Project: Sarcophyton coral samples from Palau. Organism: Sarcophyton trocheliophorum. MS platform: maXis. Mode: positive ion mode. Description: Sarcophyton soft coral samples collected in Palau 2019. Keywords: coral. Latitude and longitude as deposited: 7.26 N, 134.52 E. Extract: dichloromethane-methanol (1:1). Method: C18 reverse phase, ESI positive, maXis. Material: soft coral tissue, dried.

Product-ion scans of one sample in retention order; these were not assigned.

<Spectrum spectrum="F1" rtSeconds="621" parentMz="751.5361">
<masses>751.5359 497.3091 495.2899 498.3064 749.5494 437.1814 223.0810 311.2408 523.3214 161.1102 391.2592 496.2902 135.0923 137.0306 749.3948 749.4667 307.0999 355.1800</masses>
<heights>100 16 8 6 4 3 3 3 2 2 2 2 2 2 2 2 2 2</heights>
</Spectrum>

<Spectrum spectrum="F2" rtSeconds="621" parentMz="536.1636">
<masses>299.0485 281.0371 415.0290 300.0499 149.0198 167.0331 262.2393 344.9660 301.0481 359.0215 416.0298 503.1012 239.0790 147.0408 223.0464 341.0078 282.0389 505.1031 150.0206 417.0247 225.0246 345.9716 282.2644 504.1038 283.0325 326.9539 221.0672 168.0323</masses>
<heights>100 44 41 35 25 25 23 16 16 15 14 14 11 9 9 9 8 8 7 7 7 7 7 6 6 6 5 5</heights>
</Spectrum>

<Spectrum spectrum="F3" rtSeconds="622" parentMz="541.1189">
<masses>541.1190 301.0486 282.2636 300.0465 167.0320 346.9635 417.0322 299.0485 302.0475 149.0199 225.0246 168.0335 281.0387 538.2538 150.0192 133.0756 181.0639 295.1364 223.0461 283.0334 325.2003 237.0959 539.2794 184.8714 328.9438 228.0231 499.2594 121.0726</masses>
<heights>100 8 5 5 4 3 3 3 3 3 3 2 2 2 2 2 2 2 2 2 2 2 1 1 1 1 1 1</heights>
</Spectrum>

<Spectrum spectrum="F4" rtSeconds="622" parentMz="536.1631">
<masses>299.0499 281.0367 262.2372 167.0330 300.0506 149.0198 282.2660 344.9650 415.0294 225.0253 533.4512 147.0406 359.0211 221.0655 239.0753 263.2435 365.1604 416.0271 283.0340 346.9695 301.0470 533.4927 278.2344 355.0664 151.0209 265.2545 282.0399 341.0109</masses>
<heights>100 41 38 38 31 30 28 26 20 16 14 14 12 11 10 10 10 9 8 8 8 7 7 7 6 6 6 6</heights>
</Spectrum>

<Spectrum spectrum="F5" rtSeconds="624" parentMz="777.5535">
<masses>777.5501 497.3060 521.3033 774.6330 184.0517 498.3047 522.3069 299.0491 359.0213 355.0599 774.5659 185.0577 775.5638 773.6399 165.0684 314.2642 475.3363 313.2538 284.9940 429.0859</masses>
<heights>100 11 7 6 6 4 3 3 2 2 2 2 2 2 2 2 1 1 1 1</heights>
</Spectrum>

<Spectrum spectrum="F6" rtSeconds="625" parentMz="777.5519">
<masses>777.5522 497.3051 521.3076 775.5802 774.6465 498.3195 355.0662 774.5514 359.0235 773.6445 109.0717 357.1621 197.0572 184.0506 221.1010 611.4487</masses>
<heights>100 19 8 8 6 4 4 3 3 3 3 3 3 3 3 2</heights>
</Spectrum>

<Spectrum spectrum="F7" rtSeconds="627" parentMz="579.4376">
<masses>579.4371 323.1870 577.4352 577.4740 324.1937 576.4897 325.2036 577.3343 576.4299 307.1878 95.0507 279.1460 107.0514 135.0890 274.2184 577.2927</masses>
<heights>100 7 5 5 5 3 3 2 2 2 2 2 1 1 1 1</heights>
</Spectrum>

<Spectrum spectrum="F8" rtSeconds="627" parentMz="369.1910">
<masses>369.1954 367.1981 310.1640 209.0576 121.0701 299.0480</masses>
<heights>100 20 17 14 14 14</heights>
</Spectrum>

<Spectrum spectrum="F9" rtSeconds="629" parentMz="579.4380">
<masses>579.4359 323.1865 577.4164 577.4680 173.1090 325.1977 95.0527 135.0903 109.0712 157.0749 135.0560 239.2182 324.1911 195.1218 123.0547 212.1351 123.0876 199.1254 229.1828 281.2024 151.0890 149.1102 175.1282 235.1122 188.1318 181.1094 223.0713</masses>
<heights>100 10 7 5 5 3 2 2 2 2 2 2 2 2 2 2 2 1 1 1 1 1 1 1 1 1 1</heights>
</Spectrum>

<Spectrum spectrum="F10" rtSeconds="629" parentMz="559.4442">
<masses>459.3503 460.3534 557.4503 203.0961 538.5168 266.2695 284.2845 461.3556</masses>
<heights>100 33 25 13 7 5 5 4</heights>
</Spectrum>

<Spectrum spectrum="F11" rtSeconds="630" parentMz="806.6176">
<masses>806.6161 123.0140 803.6311 627.5574 803.5739 128.1158 183.0959</masses>
<heights>100 1 1 1 1 1 1</heights>
</Spectrum>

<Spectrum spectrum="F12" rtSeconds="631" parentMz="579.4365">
<masses>577.4240 579.4366 321.1743 339.1809</masses>
<heights>100 29 6 6</heights>
</Spectrum>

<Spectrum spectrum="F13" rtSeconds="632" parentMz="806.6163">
<masses>806.6158 804.5933 235.1145 496.3146 803.6455 369.3388</masses>
<heights>100 1 1 1 1 1</heights>
</Spectrum>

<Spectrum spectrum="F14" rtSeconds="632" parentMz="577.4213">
<masses>577.4232 339.1841 321.1723 119.0549 340.1892 575.4143 163.0549 80.9134 249.0938 323.1811 318.2018 105.0400 137.1047 149.0697 247.1123 157.0768</masses>
<heights>100 11 5 3 3 3 3 3 3 2 2 2 2 2 2 2</heights>
</Spectrum>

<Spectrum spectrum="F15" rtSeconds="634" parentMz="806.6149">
<masses>806.6131 803.5544 435.2743 741.5833 788.6334</masses>
<heights>100 4 4 4 4</heights>
</Spectrum>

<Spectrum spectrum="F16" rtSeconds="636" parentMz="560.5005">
<masses>560.5006 557.4540 90.9450 558.4633 267.2667</masses>
<heights>100 4 2 2 2</heights>
</Spectrum>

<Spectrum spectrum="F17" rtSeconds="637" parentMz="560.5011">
<masses>560.5014 557.4843 557.4485 558.5282 325.2047 302.2674 277.0837 558.4838 375.2069 105.0420 301.0531 335.2431</masses>
<heights>100 5 3 3 3 3 2 2 2 2 2 2</heights>
</Spectrum>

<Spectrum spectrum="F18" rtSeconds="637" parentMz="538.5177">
<masses>264.2539 265.2563 282.2654 252.2535 536.6084 283.2658 266.2584</masses>
<heights>100 18 17 8 5 4 4</heights>
</Spectrum>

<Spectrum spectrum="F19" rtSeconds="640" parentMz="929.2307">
<masses>929.2318 356.0624 355.0603 299.0515 431.0757 360.0193 372.0926 357.0695 223.0454 927.5945 300.0471 301.0466 359.0132 361.0103 285.9960 373.0910</masses>
<heights>100 5 4 3 3 3 3 2 2 2 2 2 2 1 1 1</heights>
</Spectrum>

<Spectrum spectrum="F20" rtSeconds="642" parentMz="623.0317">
<masses>623.0324 540.0046 477.9857 558.0147 475.9893 455.9817 393.9637 415.9655 413.9690 541.0067 331.9440 351.9541 289.9313 395.9610 478.9837 352.9356 290.9159</masses>
<heights>100 91 33 27 22 19 18 15 12 11 10 8 6 5 4 4 4</heights>
</Spectrum>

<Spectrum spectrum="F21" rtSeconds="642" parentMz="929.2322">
<masses>929.2297 355.0583 431.0817 429.0821 357.0568 356.0632 223.0438 372.0928 430.0839 371.0981 361.0186 359.0187 285.9989 286.9937 302.0534 446.1215 432.0834 239.0799 373.0725 226.9364 149.0194</masses>
<heights>100 5 4 3 3 3 2 2 2 2 2 2 1 1 1 1 1 1 1 1 1</heights>
</Spectrum>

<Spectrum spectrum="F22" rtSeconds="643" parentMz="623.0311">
<masses>623.0323 540.0035 477.9860 558.0162 393.9638 455.9841 475.9902 415.9642 413.9710 541.0054 331.9434 351.9496 457.9794 289.9307 269.9213 125.9634 478.9794 395.9577</masses>
<heights>100 90 36 29 20 19 17 11 10 9 9 7 6 6 5 4 4 4</heights>
</Spectrum>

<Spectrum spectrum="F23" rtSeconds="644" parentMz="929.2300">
<masses>929.2312 355.0620 356.0591 372.1000 299.0485 431.0709</masses>
<heights>100 6 4 3 3 3</heights>
</Spectrum>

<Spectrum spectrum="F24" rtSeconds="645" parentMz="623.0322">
<masses>623.0308 540.0028 477.9853 558.0139 393.9627 455.9828 475.9900 415.9645 541.0067 331.9438 413.9718 351.9495 457.9764 559.0194 289.9316 125.9641 290.9155 291.9224 391.9671</masses>
<heights>100 90 32 31 23 20 15 13 12 12 10 8 7 5 5 5 4 4 4</heights>
</Spectrum>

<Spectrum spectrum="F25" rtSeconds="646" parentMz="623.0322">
<masses>623.0318 540.0035 477.9838 558.0156 475.9901 393.9627 455.9854 331.9423 415.9651 541.0084 351.9500 413.9729 289.9300 457.9775 290.9160 353.9435 478.9825 287.9343 291.9276 395.9566 269.9217 352.9321 373.9593</masses>
<heights>100 97 40 29 26 23 21 17 16 14 12 11 9 7 7 6 5 5 5 5 4 4 4</heights>
</Spectrum>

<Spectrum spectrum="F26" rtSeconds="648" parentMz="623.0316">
<masses>623.0323 540.0026 477.9833 558.0153 475.9894 393.9641 413.9698 455.9814 415.9640 331.9425 541.0063 289.9301 351.9521 290.9142 352.9344 457.9754 269.9230</masses>
<heights>100 82 37 29 19 17 13 12 10 10 8 6 6 5 4 4 4</heights>
</Spectrum>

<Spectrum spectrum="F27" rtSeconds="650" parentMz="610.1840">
<masses>355.0604 284.9961 356.0601 239.0782 299.0506 357.0593 221.0658 149.0195 281.0389 266.9847 167.0317 400.9792 418.9888 300.0490 415.0288 285.9959 240.0789 282.0363 301.0512 401.9799 373.0750 344.9663 147.0421 607.5370 358.0636 267.9874</masses>
<heights>100 36 32 30 25 17 16 14 11 11 10 9 9 7 7 7 6 6 6 6 6 6 5 5 4 4</heights>
</Spectrum>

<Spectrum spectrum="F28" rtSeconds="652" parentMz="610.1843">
<masses>355.0605 239.0786 356.0608 284.9970 299.0494 221.0672 357.0583 149.0203 167.0328 281.0374 418.9906 400.9786 300.0499 266.9849 415.0293 285.9959 240.0786 147.0410 358.0577 73.0126 344.9668 301.0464 286.9933 303.0115 489.0535</masses>
<heights>100 38 37 32 32 24 19 16 14 13 13 12 12 11 10 8 8 7 6 5 5 5 5 5 4</heights>
</Spectrum>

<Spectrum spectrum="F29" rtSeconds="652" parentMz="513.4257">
<masses>513.4268 256.2536 284.2530 283.2523 511.2043</masses>
<heights>100 16 9 8 5</heights>
</Spectrum>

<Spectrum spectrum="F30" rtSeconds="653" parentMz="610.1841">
<masses>355.0610 284.9971 299.0498 356.0616 239.0789 357.0586 221.0665 149.0206 418.9882 167.0331 266.9845 281.0376 300.0507 415.0295 400.9767 285.9957 240.0798 147.0405 73.0119 344.9664 419.9893 222.0670 301.0484 358.0614 225.0255 489.0530 286.9935</masses>
<heights>100 40 36 35 34 22 19 15 14 14 14 13 10 9 8 8 8 7 7 7 5 5 4 4 4 4 4</heights>
</Spectrum>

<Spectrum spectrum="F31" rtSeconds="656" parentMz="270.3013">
<masses>270.3001 186.2026 187.2019 226.2356 218.9799 230.1239 156.0573 83.0511</masses>
<heights>100 22 14 8 6 6 5 5</heights>
</Spectrum>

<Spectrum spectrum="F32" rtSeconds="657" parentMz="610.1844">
<masses>355.0612 356.0604 284.9972 239.0777 299.0506 357.0585 149.0199 281.0394 608.6709 300.0523 266.9869 418.9847 400.9780 167.0323 415.0307 221.0648 285.9956 286.9955 240.0797 222.0667 373.0712 301.0455 241.0748 150.0214 73.0113 401.9727 344.9675 607.4713</masses>
<heights>100 31 31 26 26 20 15 14 12 11 11 10 9 9 9 9 8 8 7 7 7 6 5 5 5 5 5 5</heights>
</Spectrum>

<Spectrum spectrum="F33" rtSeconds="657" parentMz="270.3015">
<masses>270.3016 186.2015 226.2377 268.2485 184.1877 230.1197</masses>
<heights>100 41 10 7 5 5</heights>
</Spectrum>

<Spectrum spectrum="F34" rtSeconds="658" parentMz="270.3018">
<masses>270.3023 186.2017 226.2325 254.2335 187.2042 213.0926 106.0548</masses>
<heights>100 39 16 12 8 6 6</heights>
</Spectrum>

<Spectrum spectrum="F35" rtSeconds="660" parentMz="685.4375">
<masses>685.4377 181.0620</masses>
<heights>100 1</heights>
</Spectrum>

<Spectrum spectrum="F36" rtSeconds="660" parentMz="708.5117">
<masses>607.3920 495.2641 551.3270 663.4553 552.3304 664.4578 608.3954 496.2644 439.1980 609.4023 497.2698 553.3339 440.2024 665.4625 639.4978</masses>
<heights>100 94 85 80 49 44 38 24 18 9 9 6 6 5 5</heights>
</Spectrum>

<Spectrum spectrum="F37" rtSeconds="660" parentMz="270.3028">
<masses>270.3012 186.2003 187.2044 226.2351 184.1860 97.0699 227.2390 148.0636</masses>
<heights>100 30 10 9 7 6 6 5</heights>
</Spectrum>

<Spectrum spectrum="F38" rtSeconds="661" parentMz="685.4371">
<masses>685.4374</masses>
<heights>100</heights>
</Spectrum>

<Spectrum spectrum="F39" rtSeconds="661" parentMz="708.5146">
<masses>551.3281 607.3906 663.4544 495.2617 664.4581 552.3290 608.3952 496.2644 439.1991 665.4634 609.3956 553.3327 497.2716 440.2020</masses>
<heights>100 98 80 80 37 36 35 26 17 10 8 8 6 4</heights>
</Spectrum>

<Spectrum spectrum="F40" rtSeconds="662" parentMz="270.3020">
<masses>270.3021 186.2000 226.2339 184.1849 241.2347 230.1281</masses>
<heights>100 33 21 6 6 5</heights>
</Spectrum>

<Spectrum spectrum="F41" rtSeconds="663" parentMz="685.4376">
<masses>685.4374</masses>
<heights>100</heights>
</Spectrum>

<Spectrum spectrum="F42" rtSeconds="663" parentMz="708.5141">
<masses>551.3269 607.3917 495.2639 663.4544 608.3945 552.3311 664.4575 496.2654 439.1973 609.4002 665.4631 553.3346 440.2030</masses>
<heights>100 95 80 67 39 37 34 27 15 9 8 7 4</heights>
</Spectrum>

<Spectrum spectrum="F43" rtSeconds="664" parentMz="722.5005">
<masses>685.4354 686.4421 551.3260 607.3917 495.2628 663.4573</masses>
<heights>100 26 11 9 9 5</heights>
</Spectrum>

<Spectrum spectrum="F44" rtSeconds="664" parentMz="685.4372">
<masses>685.4369</masses>
<heights>100</heights>
</Spectrum>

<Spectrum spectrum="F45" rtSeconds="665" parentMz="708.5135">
<masses>607.3911 551.3270 495.2621 663.4542 552.3309 608.3962 664.4575 496.2659 439.1995 665.4622 609.3963 553.3347 440.2015</masses>
<heights>100 100 89 68 38 34 33 27 17 11 11 9 5</heights>
</Spectrum>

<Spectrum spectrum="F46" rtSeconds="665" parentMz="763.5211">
<masses>101.0404 102.0975 226.9306 158.9403 123.0155 761.6376 760.5877 372.2504 363.2105 759.6816</masses>
<heights>100 11 11 8 8 7 6 4 4 4</heights>
</Spectrum>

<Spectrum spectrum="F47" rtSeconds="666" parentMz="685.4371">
<masses>685.4372</masses>
<heights>100</heights>
</Spectrum>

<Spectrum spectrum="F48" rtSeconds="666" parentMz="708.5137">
<masses>607.3929 551.3273 495.2614 663.4533 608.3914 552.3285 664.4565 496.2656 439.1976 665.4630 553.3383 609.3915 440.2014</masses>
<heights>100 97 96 65 57 43 39 26 17 9 8 8 6</heights>
</Spectrum>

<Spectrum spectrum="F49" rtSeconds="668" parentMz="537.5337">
<masses>282.2659 283.2703 299.2929 281.2811 300.2972</masses>
<heights>100 18 17 17 6</heights>
</Spectrum>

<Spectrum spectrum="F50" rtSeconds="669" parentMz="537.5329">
<masses>282.2663 283.2705 299.2931 281.2810 300.2957 537.5317</masses>
<heights>100 23 17 16 5 4</heights>
</Spectrum>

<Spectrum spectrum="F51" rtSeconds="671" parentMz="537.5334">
<masses>282.2661 299.2920 283.2708 281.2828 284.2653</masses>
<heights>100 22 20 14 5</heights>
</Spectrum>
